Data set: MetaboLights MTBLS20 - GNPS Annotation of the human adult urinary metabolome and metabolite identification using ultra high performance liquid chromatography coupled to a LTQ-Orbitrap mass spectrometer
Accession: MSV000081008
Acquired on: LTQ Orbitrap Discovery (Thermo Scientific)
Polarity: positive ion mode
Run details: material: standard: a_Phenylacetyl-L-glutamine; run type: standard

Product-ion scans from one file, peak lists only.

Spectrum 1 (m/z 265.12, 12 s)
strong (>30%): 130.05 247.11 248.09
medium (5-30%): 80.53 129.07 136.08 169.87 189.12 201.37
weak (<5%): 219.11

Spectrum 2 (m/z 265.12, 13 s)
strong (>30%): 130.05 247.11 248.09
medium (5-30%): 129.07 136.08
weak (<5%): 80.53 147.08 219.11

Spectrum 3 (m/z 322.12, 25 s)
strong (>30%): 189.12 322.11
medium (5-30%): 80.52 80.53 86.09 86.10 136.75 165.47 169.87 176.48 193.63 193.71 194.57 197.04 201.35 201.37 201.45 215.59 316.83 316.86 322.05 322.16

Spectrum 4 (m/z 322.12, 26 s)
strong (>30%): 80.53 189.12 193.71 201.37 322.12
medium (5-30%): 86.07 86.09 86.11 115.14 165.47 169.87 176.50 189.19 193.78 201.35 201.45 204.28 241.53 316.79 316.83 316.89 322.06

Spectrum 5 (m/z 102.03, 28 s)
strong (>30%): 61.01 81.52
medium (5-30%): 67.32 70.01 80.53 86.07 86.09 86.12
weak (<5%): 58.65 86.05 86.06 91.64 99.27

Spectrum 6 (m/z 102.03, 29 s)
strong (>30%): 61.01 81.52
medium (5-30%): 51.55 61.34 70.01 80.52 80.53 80.53 86.07 86.09 86.12
weak (<5%): 53.76 58.65 86.10 86.14

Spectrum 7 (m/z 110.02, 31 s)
strong (>30%): 83.00 89.51
medium (5-30%): 68.99 78.00 80.53 86.09 98.51
weak (<5%): 86.11

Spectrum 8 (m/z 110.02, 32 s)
strong (>30%): 83.00 89.51
medium (5-30%): 68.99 78.00 80.53 98.51
weak (<5%): 89.47

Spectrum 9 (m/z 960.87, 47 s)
strong (>30%): 322.11 337.69 459.63
medium (5-30%): 280.12 304.01 304.07 316.81 316.85 328.76 391.25 397.06 429.41 524.56 540.54 643.18 643.29 655.25 661.85 739.72 841.62 960.59 960.89

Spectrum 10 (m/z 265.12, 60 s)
strong (>30%): 80.53 130.05 247.11 248.09
medium (5-30%): 80.53 80.54 86.09 86.11 86.14 115.14 129.07 136.08 165.47 169.87 176.49 193.70 193.78 201.37 215.60 215.63 241.54 259.76

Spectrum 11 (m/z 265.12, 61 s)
strong (>30%): 130.05 247.11 248.09
medium (5-30%): 80.53 80.54 86.07 86.09 86.12 129.07 154.58 169.87 176.47 176.49 189.12 193.71 201.36 201.38 204.28 215.58 215.60 225.16 259.75

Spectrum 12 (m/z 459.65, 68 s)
strong (>30%): 189.12 201.37 322.12 459.63
medium (5-30%): 169.87 189.02 189.06 189.19 193.70 193.72 201.29 201.36 210.40 215.60 241.53 280.12 316.73 316.80 322.04 337.69 391.24 397.10
